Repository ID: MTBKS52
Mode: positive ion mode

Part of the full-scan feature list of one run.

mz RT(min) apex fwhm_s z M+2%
202.968 0.72 1.4e2 4 - -
140.963 0.73 3.3e2 4 1 -
225.982 0.73 1.9e2 4 1 -
444.811 0.73 9.8e1 4 - -
612.844 0.73 8.7e1 4 - -
414.864 0.74 1.3e2 3 - -
510.751 0.77 9.9e1 3 - -
276.861 0.77 9.7e1 3 - -
274.864 0.78 3.5e2 3 - -
442.771 0.78 2.5e2 3 - -
190.911 0.78 1.4e2 3 - -
458.742 0.79 5.0e2 3 - -
526.723 0.79 3.4e2 3 - -
460.740 0.79 2.4e2 4 - -
634.607 0.79 1.9e2 3 - -
800.512 0.79 1.6e2 3 - -
618.629 0.79 1.3e2 2 - -
870.473 0.79 1.2e2 2 - -
290.834 0.79 2.6e3 3 - -
206.876 0.79 1.5e3 3 - -
122.926 0.79 1.1e3 3 - -
292.835 0.79 8.9e2 3 - -
212.840 0.79 5.7e2 5 - -
208.881 0.79 5.3e2 3 - -
544.694 0.79 3.0e2 3 - -
124.926 0.79 2.3e2 3 - -
294.834 0.79 1.2e2 4 - -
626.637 0.79 1.1e2 3 - -
622.595 0.80 1.4e2 3 - -
112.900 0.81 5.7e2 2 - -
208.968 0.81 4.8e2 2 - -
204.867 0.82 2.4e2 2 - -
185.030 0.83 5.4e2 2 - -
171.016 0.83 2.0e2 3 - -
222.024 0.83 1.9e2 2 - -
105.115 0.84 1.1e2 3 - -
175.119 0.84 1.1e2 4 - -
174.892 0.85 1.7e2 5 - -
305.124 0.85 9.2e1 3 - -
148.058 0.85 6.0e2 5 1 -
130.048 0.85 5.1e2 5 - -
215.015 0.85 1.6e2 4 - -
102.060 0.85 1.4e2 4 - -
147.076 0.86 3.4e2 4 - -
219.022 0.86 2.0e2 5 - -
104.073 0.86 1.4e2 3 - -
203.049 0.88 8.2e1 4 - -
455.087 0.89 8.0e2 3 1 -
138.056 0.89 3.3e2 3 - -
247.035 0.91 8.6e1 9 - -
490.147 0.92 3.7e2 3 - -
343.109 0.92 2.4e2 3 - -
348.050 0.93 1.1e3 2 1 -
543.093 0.93 9.4e2 3 1 15
276.108 0.93 4.5e2 3 - -
325.095 0.93 4.3e2 2 - -
335.048 0.93 4.2e2 2 - -
127.041 0.93 2.3e2 3 - -
503.174 0.93 1.8e2 3 - -
161.092 0.93 1.6e2 3 - -
325.023 0.93 1.4e2 2 - -
145.052 0.93 1.4e2 3 - -
123.058 0.93 1.4e2 2 - -
706.128 0.93 1.1e2 3 - -
476.138 0.93 1.1e2 3 - -
514.095 0.93 9.7e1 2 - -
783.158 0.93 8.1e1 3 - -
381.039 0.94 3.6e3 3 - -
365.085 0.94 6.7e2 5 1 -
723.138 0.94 5.7e2 4 1 -
1065.219 0.94 2.5e2 3 - -
484.085 0.94 1.5e2 2 - -
707.164 0.94 1.4e2 3 - -
673.122 0.94 9.9e1 4 - -
279.039 0.94 8.8e1 3 - -
261.029 0.94 8.0e1 4 - -
382.055 0.95 1.2e3 5 - -
383.056 0.95 9.7e2 5 1 -
613.116 0.95 1.0e2 3 1 -
263.007 0.96 3.8e2 9 - -
460.173 0.96 3.2e2 4 1 -
859.050 0.96 1.3e2 7 - -
118.089 0.97 2.7e2 3 1 -
516.974 0.97 1.8e2 8 - -
623.018 0.98 1.8e2 3 - -
280.937 0.98 1.4e2 4 - -
242.982 0.99 5.5e2 3 - -
263.008 1.10 1.9e2 10 - -
276.112 1.23 8.8e1 5 - -
118.089 1.32 2.4e2 3 1 -
348.049 1.33 1.2e3 2 1 -
484.087 1.33 1.7e2 2 - -
364.050 1.33 1.4e2 2 - -
161.090 1.34 9.9e1 3 - -
277.021 1.34 9.4e1 5 - -
150.059 1.43 1.9e2 6 - -
133.035 1.43 1.2e2 6 - -
348.052 1.45 8.8e1 5 - -
169.012 1.49 2.5e2 4 - -
449.947 1.49 1.1e2 6 - -
242.982 1.50 2.8e2 5 1 -
165.056 1.50 8.6e1 14 - -
113.029 1.50 8.3e1 5 - -
437.947 1.51 2.3e2 4 - -
440.955 1.51 8.6e1 3 - -
393.965 1.52 3.2e2 5 1 -
129.020 1.52 2.5e2 5 - -
139.003 1.52 2.3e2 5 - -
408.998 1.52 1.2e2 5 - -
111.012 1.52 9.4e1 4 - -
393.961 1.53 2.9e2 6 - -
438.954 1.53 2.3e2 5 - -
673.136 1.54 9.7e1 4 1 18
337.073 1.55 2.4e2 4 2 -
130.052 1.62 8.6e1 12 - -
123.046 1.79 3.7e2 8 1 -
643.124 1.81 5.6e2 3 1 16
514.093 1.81 1.4e2 4 1 -
323.070 1.81 1.3e2 3 - -
330.048 1.81 1.2e2 4 - -
130.051 1.81 1.2e2 4 - -
322.069 1.82 4.9e2 4 2 -
332.118 1.83 2.4e2 5 - -
113.038 1.84 9.1e1 4 - -
229.151 1.84 8.3e1 8 - -
183.084 1.87 1.1e2 5 - -
182.074 1.88 7.2e2 3 - -
613.115 1.88 5.9e2 3 1 13
165.051 1.88 5.3e2 5 - -
136.077 1.88 2.8e2 5 1 -
307.065 1.89 4.2e2 4 2 -
484.090 1.89 1.5e2 4 - -
308.069 1.89 1.3e2 4 - -
407.978 1.89 1.3e2 5 - -
269.151 1.89 9.5e1 4 - -
101.027 1.89 1.8e2 5 1 -
346.040 1.89 1.3e2 3 - -
170.045 1.93 9.1e1 4 - -
132.100 1.95 4.8e2 2 - -
348.054 1.95 2.9e2 3 - -
269.098 1.98 4.2e2 4 - -
136.063 1.98 3.6e2 3 1 -
284.090 2.04 8.6e1 4 - -
132.097 2.05 6.3e2 2 - -
152.058 2.05 1.6e2 4 - -
133.107 2.05 1.2e2 4 - -
346.099 2.11 1.2e2 4 - -
334.146 2.12 1.0e2 4 - -
261.138 2.19 1.2e2 4 - -
568.100 2.19 9.5e1 3 1 -
538.094 2.30 1.4e2 3 - -
189.119 2.32 8.1e1 3 - -
217.154 2.38 8.1e1 4 - -
120.076 2.55 8.1e2 2 - -
167.088 2.55 2.7e2 3 - -
121.087 2.55 1.9e2 3 - -
137.061 2.59 8.3e1 3 - -
368.081 2.61 1.2e2 2 - -
384.099 2.63 2.1e2 4 - -
404.131 2.64 8.3e1 3 - -
281.140 2.67 1.8e2 4 - -
220.111 2.71 5.4e2 3 1 -
308.079 2.71 1.2e2 3 - -
219.129 2.72 2.1e2 3 - -
404.127 2.77 1.4e2 4 - -
219.045 2.84 9.0e1 4 - -
203.136 2.86 1.6e2 3 - -
474.144 2.92 7.4e2 3 1 5
243.127 2.93 9.1e1 2 - -
158.962 2.95 8.4e1 22 - -
298.083 3.04 3.0e2 4 1 9
231.165 3.09 1.1e2 4 - -
235.137 3.10 1.5e2 3 - -
229.150 3.10 1.0e2 9 - -
448.166 3.14 9.2e2 3 1 -
205.091 3.20 5.6e2 3 - -
189.070 3.20 2.6e2 3 - -
206.098 3.20 9.1e1 3 - -
413.122 3.20 1.1e2 3 - -
307.156 3.23 1.8e2 4 - -
561.205 3.26 2.7e2 4 - -
359.213 3.31 1.1e2 4 - -
231.164 3.36 2.6e2 3 1 -
757.150 3.36 9.9e1 4 - -
599.125 3.41 8.3e1 3 - -
787.164 3.47 1.8e2 3 - -
611.117 3.51 1.7e2 3 - -
117.094 3.55 8.5e1 2 - -
702.149 3.55 8.1e1 2 - -
438.164 3.57 3.9e2 3 1 -
582.113 3.60 3.0e3 3 1 6
1161.188 3.60 4.0e2 3 1 -
563.099 3.60 1.8e2 3 1 -
613.098 3.60 1.3e2 4 - -
1741.266 3.60 1.1e2 2 1 -
608.060 3.60 9.9e1 3 2 -
1215.105 3.60 9.9e1 2 - -
580.102 3.61 2.1e2 3 - -
579.090 3.61 1.0e2 3 - -
438.163 3.64 3.9e2 3 - -
